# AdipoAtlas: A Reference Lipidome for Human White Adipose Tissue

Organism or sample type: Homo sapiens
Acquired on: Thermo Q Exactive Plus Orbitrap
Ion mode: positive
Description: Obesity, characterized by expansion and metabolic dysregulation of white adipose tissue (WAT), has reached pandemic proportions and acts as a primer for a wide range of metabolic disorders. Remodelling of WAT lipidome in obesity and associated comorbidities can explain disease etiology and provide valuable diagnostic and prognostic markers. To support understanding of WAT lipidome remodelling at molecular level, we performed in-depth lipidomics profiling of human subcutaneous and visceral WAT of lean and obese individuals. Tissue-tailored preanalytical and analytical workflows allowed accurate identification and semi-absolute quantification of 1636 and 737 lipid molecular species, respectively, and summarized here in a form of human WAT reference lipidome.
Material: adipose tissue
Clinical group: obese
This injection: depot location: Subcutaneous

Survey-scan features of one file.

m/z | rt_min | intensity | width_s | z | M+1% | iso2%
151.098 | 10.18 | 1.7e6 | 15 | - | - | -
165.114 | 10.18 | 8.7e5 | 9 | - | - | -
175.098 | 10.19 | 4.7e5 | 3 | - | - | -
151.098 | 10.21 | 1.3e6 | 3 | - | - | -
716.435 | 10.21 | 7.3e5 | 2 | 2 | 70 | -
165.077 | 10.23 | 1.4e6 | 5 | - | - | -
175.098 | 10.23 | 6.9e5 | 2 | 1 | 9 | -
223.064 | 10.23 | 4.5e5 | 2 | - | - | -
672.409 | 10.26 | 4.5e5 | 4 | 2 | 62 | -
650.396 | 10.27 | 7.2e5 | 5 | 1 | 25 | -
151.098 | 10.28 | 1.6e6 | 4 | - | - | -
175.098 | 10.28 | 6.1e5 | 3 | - | - | -
177.114 | 10.29 | 5.6e5 | 15 | - | - | -
175.985 | 10.31 | 9.5e5 | 3 | - | - | -
151.098 | 10.33 | 1.5e6 | 3 | - | - | -
161.082 | 10.34 | 1.3e6 | 3 | - | - | -
179.093 | 10.34 | 1.2e6 | 3 | - | - | -
167.093 | 10.34 | 7.2e5 | 9 | 1 | 8 | -
175.098 | 10.34 | 6.0e5 | 3 | - | - | -
202.109 | 10.34 | 5.6e5 | 3 | - | - | -
694.422 | 10.34 | 1.3e6 | 4 | 2 | 63 | -
222.055 | 10.34 | 5.0e5 | 3 | - | - | -
650.898 | 10.34 | 4.5e5 | 4 | 1 | 16 | -
214.084 | 10.36 | 5.3e5 | 6 | - | - | -
216.086 | 10.40 | 2.8e6 | 12 | - | - | -
165.051 | 10.42 | 2.3e6 | 9 | - | - | -
165.077 | 10.44 | 1.7e6 | 4 | 1 | 8 | -
161.082 | 10.44 | 1.6e6 | 4 | - | - | -
152.082 | 10.44 | 9.2e5 | 4 | - | - | -
175.098 | 10.44 | 8.2e5 | 4 | - | - | -
202.109 | 10.44 | 6.6e5 | 4 | - | - | -
223.064 | 10.44 | 5.1e5 | 6 | - | - | -
151.098 | 10.47 | 1.6e6 | 9 | - | - | -
716.436 | 10.47 | 8.1e5 | 2 | 2 | 71 | -
222.005 | 10.47 | 5.0e5 | 2 | - | - | -
222.055 | 10.47 | 4.9e5 | 2 | - | - | -
622.365 | 10.47 | 4.5e5 | 7 | - | - | -
161.082 | 10.51 | 1.2e6 | 2 | - | - | -
175.098 | 10.51 | 6.5e5 | 2 | - | - | -
483.635 | 10.53 | 4.8e5 | 3 | - | - | -
214.085 | 10.53 | 4.4e5 | 4 | - | - | -
214.086 | 10.57 | 5.7e5 | 3 | - | - | -
672.409 | 10.60 | 7.7e5 | 5 | 2 | 72 | -
218.139 | 10.60 | 6.0e5 | 4 | 1 | 11 | -
525.308 | 10.60 | 4.5e5 | 5 | 1 | 22 | -
151.098 | 10.65 | 1.4e6 | 11 | - | - | -
165.077 | 10.65 | 1.2e6 | 4 | - | - | -
161.082 | 10.65 | 1.2e6 | 3 | 1 | 10 | -
179.093 | 10.65 | 1.1e6 | 5 | 1 | 9 | -
175.098 | 10.65 | 7.0e5 | 3 | - | - | -
152.082 | 10.65 | 6.6e5 | 5 | - | - | -
202.109 | 10.65 | 5.4e5 | 5 | - | - | -
151.098 | 10.69 | 1.5e6 | 6 | - | - | -
165.114 | 10.69 | 8.0e5 | 5 | - | - | -
716.435 | 10.69 | 7.8e5 | 6 | 2 | 80 | -
738.449 | 10.69 | 5.0e5 | 10 | 2 | 65 | -
158.013 | 10.72 | 1.2e6 | 5 | 1 | 5 | -
210.059 | 10.72 | 1.0e6 | 18 | - | - | -
175.985 | 10.72 | 9.1e5 | 3 | 1 | 5 | -
158.973 | 10.72 | 8.2e5 | 5 | - | - | -
483.635 | 10.72 | 5.3e5 | 3 | 3 | 72 | -
193.986 | 10.72 | 5.1e5 | 5 | - | - | -
194.118 | 10.72 | 5.0e5 | 5 | - | - | -
163.098 | 10.75 | 2.7e6 | 3 | - | - | -
161.082 | 10.78 | 1.6e6 | 8 | - | - | -
165.077 | 10.78 | 1.5e6 | 9 | 1 | 8 | -
179.093 | 10.78 | 1.3e6 | 9 | - | - | -
175.098 | 10.78 | 7.1e5 | 6 | - | - | -
164.101 | 10.78 | 4.5e5 | 5 | - | - | -
177.077 | 10.78 | 4.4e5 | 8 | - | - | -
151.098 | 10.84 | 1.5e6 | 15 | - | - | -
165.114 | 10.84 | 9.4e5 | 22 | - | - | -
175.098 | 10.85 | 5.8e5 | 3 | - | - | -
158.013 | 10.88 | 1.1e6 | 4 | - | - | -
194.118 | 10.88 | 5.9e5 | 2 | 1 | 11 | -
233.915 | 10.88 | 4.7e5 | 2 | - | - | -
498.311 | 10.88 | 4.5e5 | 5 | 3 | 83 | -
229.155 | 10.89 | 5.1e5 | 4 | 1 | 13 | -
161.082 | 10.91 | 9.8e5 | 3 | - | - | -
175.098 | 10.91 | 5.7e5 | 3 | - | - | -
223.064 | 10.91 | 4.8e5 | 5 | 1 | 8 | 11
222.055 | 10.91 | 5.1e5 | 2 | - | - | -
738.951 | 10.91 | 4.4e5 | 2 | - | - | -
153.114 | 10.97 | 1.7e6 | 10 | - | - | -
200.997 | 11.00 | 2.9e6 | 5 | - | - | -
211.013 | 11.00 | 1.8e6 | 5 | 1 | 5 | -
194.118 | 11.00 | 5.5e5 | 5 | - | - | -
233.915 | 11.00 | 4.9e5 | 5 | - | - | -
235.913 | 11.00 | 4.6e5 | 4 | - | - | -
694.422 | 11.01 | 5.4e5 | 5 | - | - | -
179.093 | 11.04 | 1.0e6 | 4 | 1 | 10 | -
175.098 | 11.04 | 5.7e5 | 5 | 1 | 11 | -
165.077 | 11.04 | 1.3e6 | 4 | - | - | -
161.082 | 11.04 | 1.1e6 | 4 | 1 | 11 | -
152.082 | 11.04 | 7.7e5 | 6 | 1 | 8 | -
156.077 | 11.04 | 4.7e5 | 10 | - | - | -
202.109 | 11.04 | 4.6e5 | 4 | - | - | -
153.114 | 11.06 | 1.7e6 | 11 | - | - | -
200.997 | 11.07 | 3.0e6 | 5 | - | - | -
165.051 | 11.07 | 2.5e6 | 6 | 1 | 7 | -
199.999 | 11.07 | 1.3e6 | 5 | - | - | -
738.449 | 11.07 | 6.9e5 | 5 | 2 | 69 | -
694.422 | 11.07 | 6.7e5 | 5 | 2 | 60 | -
233.915 | 11.07 | 5.2e5 | 6 | - | - | -
222.005 | 11.07 | 5.1e5 | 5 | - | - | -
203.996 | 11.07 | 4.9e5 | 5 | - | - | -
222.055 | 11.08 | 4.9e5 | 4 | - | - | -
525.307 | 11.08 | 4.5e5 | 5 | 2 | 46 | -
547.321 | 11.08 | 4.5e5 | 5 | 2 | 57 | -
498.311 | 11.09 | 5.4e5 | 5 | - | - | -
163.098 | 11.11 | 3.0e6 | 2 | 1 | 8 | -
165.077 | 11.11 | 1.2e6 | 2 | - | - | -
161.082 | 11.11 | 9.1e5 | 2 | - | - | -
175.098 | 11.11 | 5.5e5 | 2 | - | - | -
204.123 | 11.12 | 3.3e6 | 5 | 1 | 10 | -
194.118 | 11.12 | 2.0e6 | 5 | 1 | 11 | -
211.013 | 11.12 | 2.0e6 | 5 | - | - | -
158.013 | 11.12 | 1.3e6 | 5 | 1 | 5 | -
193.986 | 11.12 | 6.0e5 | 5 | - | - | -
207.142 | 11.12 | 5.7e5 | 5 | - | - | -
163.098 | 11.15 | 3.1e6 | 2 | 1 | 10 | -
151.098 | 11.15 | 1.6e6 | 6 | - | - | -
161.082 | 11.15 | 1.0e6 | 4 | - | - | -
179.093 | 11.15 | 1.0e6 | 7 | - | - | -
175.098 | 11.15 | 4.7e5 | 2 | - | - | -
222.055 | 11.16 | 4.9e5 | 2 | - | - | -
216.086 | 11.18 | 3.2e6 | 35 | - | - | -
223.064 | 11.18 | 5.6e5 | 5 | - | - | -
151.098 | 11.23 | 1.2e6 | 5 | - | - | -
153.114 | 11.25 | 1.5e6 | 5 | - | - | -
165.077 | 11.28 | 1.4e6 | 3 | 1 | 8 | -
152.082 | 11.29 | 6.8e5 | 7 | - | - | -
175.098 | 11.29 | 6.3e5 | 3 | 1 | 10 | -
194.118 | 11.30 | 5.7e5 | 4 | - | - | -
180.979 | 11.33 | 7.0e5 | 19 | - | - | -
153.114 | 11.34 | 1.4e6 | 5 | - | - | -
216.086 | 11.35 | 2.6e6 | 9 | - | - | -
223.064 | 11.35 | 4.4e5 | 4 | - | - | -
163.098 | 11.36 | 2.9e6 | 5 | - | - | -
165.077 | 11.36 | 1.0e6 | 4 | - | - | -
161.082 | 11.36 | 8.8e5 | 4 | - | - | -
716.435 | 11.40 | 5.3e5 | 7 | 2 | 63 | -
158.013 | 11.42 | 1.4e6 | 15 | - | - | -
222.055 | 11.43 | 4.4e5 | 7 | - | - | -
200.997 | 11.45 | 3.3e6 | 11 | - | - | -
199.999 | 11.45 | 1.3e6 | 16 | 1 | 7 | -
547.321 | 11.50 | 4.5e5 | 3 | - | - | -
233.915 | 11.55 | 5.0e5 | 4 | - | - | -
200.997 | 11.56 | 2.9e6 | 8 | - | - | -
211.013 | 11.56 | 2.4e6 | 15 | - | - | -
159.970 | 11.56 | 1.5e6 | 4 | 1 | 6 | -
175.985 | 11.56 | 1.1e6 | 10 | - | - | -
158.973 | 11.56 | 9.1e5 | 4 | - | - | -
199.039 | 11.56 | 8.0e5 | 8 | - | - | -
193.986 | 11.56 | 7.4e5 | 15 | - | - | -
200.005 | 11.56 | 5.0e5 | 20 | - | - | -
235.913 | 11.56 | 4.5e5 | 4 | - | - | -
177.981 | 11.56 | 4.4e5 | 4 | - | - | -
165.077 | 11.62 | 1.3e6 | 3 | - | - | -
161.082 | 11.62 | 1.2e6 | 3 | - | - | -
152.082 | 11.62 | 6.7e5 | 4 | - | - | -
175.098 | 11.62 | 6.4e5 | 3 | - | - | -
177.114 | 11.62 | 4.8e5 | 5 | - | - | -
214.084 | 11.64 | 5.5e5 | 6 | - | - | -
175.098 | 11.65 | 7.8e5 | 3 | - | - | -
167.093 | 11.65 | 7.0e5 | 6 | - | - | -
151.098 | 11.66 | 2.2e6 | 9 | - | - | -
152.118 | 11.66 | 4.8e5 | 15 | 1 | 15 | -
165.051 | 11.69 | 1.5e6 | 6 | - | - | -
177.055 | 11.69 | 4.8e5 | 7 | - | - | -
266.025 | 11.73 | 5.1e5 | 4 | - | - | -
175.098 | 11.74 | 9.9e5 | 4 | - | - | -
161.082 | 11.78 | 2.4e6 | 2 | - | - | -
175.098 | 11.78 | 1.7e6 | 2 | - | - | -
154.098 | 11.78 | 1.5e6 | 3 | - | - | -
152.118 | 11.78 | 1.1e6 | 3 | - | - | -
187.098 | 11.78 | 4.4e5 | 2 | - | - | -
211.013 | 11.82 | 3.3e6 | 2 | 1 | 5 | -
199.999 | 11.82 | 1.9e6 | 2 | - | - | -
158.013 | 11.82 | 1.9e6 | 3 | - | - | -
165.051 | 11.82 | 1.6e6 | 2 | - | - | -
162.113 | 11.82 | 1.4e6 | 2 | - | - | -
183.124 | 11.82 | 1.3e6 | 2 | - | - | -
235.013 | 11.82 | 1.0e6 | 2 | - | - | -
158.973 | 11.82 | 8.2e5 | 3 | - | - | -
202.994 | 11.82 | 7.9e5 | 2 | - | - | -
183.062 | 11.82 | 7.6e5 | 3 | - | - | -
222.135 | 11.82 | 7.4e5 | 2 | - | - | -
158.154 | 11.82 | 7.2e5 | 3 | - | - | -
171.169 | 11.82 | 6.6e5 | 2 | - | - | -
184.108 | 11.82 | 6.5e5 | 3 | - | - | -
171.124 | 11.82 | 6.0e5 | 2 | - | - | -
152.093 | 11.82 | 4.7e5 | 2 | - | - | -
257.151 | 11.82 | 4.4e5 | 2 | - | - | -
234.135 | 11.82 | 4.4e5 | 3 | - | - | -
160.074 | 11.83 | 4.7e5 | 4 | - | - | -
214.095 | 11.84 | 4.6e5 | 7 | - | - | -
165.077 | 11.86 | 2.9e6 | 14 | - | - | -
214.084 | 11.86 | 5.6e5 | 4 | - | - | -
162.090 | 11.86 | 4.5e5 | 6 | - | - | -
